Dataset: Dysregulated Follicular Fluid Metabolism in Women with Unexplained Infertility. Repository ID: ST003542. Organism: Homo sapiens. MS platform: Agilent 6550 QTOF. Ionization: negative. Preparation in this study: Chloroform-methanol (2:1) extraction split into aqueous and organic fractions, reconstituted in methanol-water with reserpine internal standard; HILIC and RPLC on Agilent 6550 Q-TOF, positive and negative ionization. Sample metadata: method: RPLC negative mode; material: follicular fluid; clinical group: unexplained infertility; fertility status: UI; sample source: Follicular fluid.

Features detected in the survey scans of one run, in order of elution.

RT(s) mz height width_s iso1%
60 128.8884 3.9e4 8 13
60 132.8825 1.6e4 8 -
60 170.8288 1.5e4 11 -
60 168.8313 1.0e4 19 -
65 268.7958 9.5e4 14 -
65 270.7925 6.0e4 13 -
65 346.8109 4.2e4 16 -
65 326.7536 2.6e4 11 -
65 150.8827 2.2e4 18 -
65 152.8795 2.0e4 13 -
65 272.7891 1.7e4 14 -
65 208.8404 1.4e4 19 -
65 324.7561 1.4e4 11 -
65 212.8345 7.6e3 18 -
68 520.9030 6.0e5 11 -
68 656.8768 3.7e5 11 -
68 170.9402 1.5e5 16 -
68 442.8866 3.1e4 11 -
68 180.9689 3.1e4 11 -
68 306.9130 3.0e4 11 -
68 224.9936 2.8e4 24 -
68 366.8681 1.8e4 11 -
68 126.9508 1.7e4 11 -
68 354.8428 1.6e4 16 -
68 578.8593 1.4e4 11 -
68 278.8241 1.0e4 11 -
68 308.9096 9.3e3 11 -
68 444.8835 8.8e3 11 -
68 102.9535 8.4e3 11 -
68 276.8266 7.3e3 11 -
71 248.9559 7.9e5 14 3
71 112.9825 3.1e5 24 2
71 384.9293 2.8e5 14 6
71 154.9700 2.0e5 14 2
71 167.0169 1.2e5 17 7
71 204.9659 9.4e4 14 -
71 546.9336 1.0e4 11 -
71 110.9803 8.6e3 17 -
71 762.7019 8.3e3 14 -
71 704.7443 7.6e3 14 -
71 996.5294 7.1e3 11 -
75 237.0870 1.1e6 19 9
75 295.0450 3.6e5 19 8
75 497.1650 2.3e5 11 17
75 373.0599 8.7e4 14 -
75 555.1221 3.2e4 11 16
75 353.0022 3.1e4 16 11
75 613.0798 3.0e4 11 18
75 145.0580 2.5e4 19 -
75 470.9151 2.4e4 19 -
75 410.9603 2.2e4 19 9
75 215.0278 2.1e4 17 -
75 468.9181 1.9e4 19 -
75 673.0352 1.8e4 11 -
75 475.1822 1.6e4 11 -
75 671.0375 1.6e4 11 -
75 730.9926 1.1e4 11 -
75 788.9499 7.9e3 11 -
75 414.9551 7.6e3 16 -
75 217.0252 7.2e3 17 -
75 675.0313 6.7e3 11 -
79 129.0519 1.1e4 18 -
79 130.0830 6.7e3 19 -
82 261.0091 1.2e4 11 9
87 187.0032 1.4e4 28 10
89 303.0460 1.8e4 26 17
90 245.0880 7.5e4 23 14
90 203.0775 6.9e3 27 13
95 481.0120 7.5e3 33 21
98 318.0493 1.4e4 37 -
98 423.0537 1.2e4 32 20
98 207.0361 1.0e4 32 -
101 284.0620 7.9e3 32 -
120 242.0747 3.1e4 18 9
122 292.0661 7.0e3 19 -
154 197.8038 1.6e5 430 -
154 195.8068 1.3e5 430 -
161 201.7973 1.5e4 430 4
164 199.8005 7.1e4 430 -
172 144.8658 1.3e4 216 -
183 146.8628 1.2e4 211 -
212 142.0625 2.1e4 56 -
243 193.8108 7.4e3 430 -
258 316.1268 2.6e5 16 13
258 374.0843 2.8e4 18 16
263 160.8380 4.4e4 423 -
263 162.8351 4.3e4 427 -
265 255.8168 1.8e4 79 -
267 164.8322 1.5e4 423 -
269 219.8407 2.5e4 138 -
269 257.8137 1.8e4 137 9
269 221.8387 1.8e4 81 -
270 352.0502 1.0e4 28 -
289 353.0417 7.3e3 49 -
303 456.0139 3.3e4 20 22
306 398.0575 9.1e5 18 17
306 803.1090 1.8e4 15 38
309 229.9927 1.1e6 17 8
309 382.0628 8.4e5 18 17
309 440.0200 7.9e4 18 18
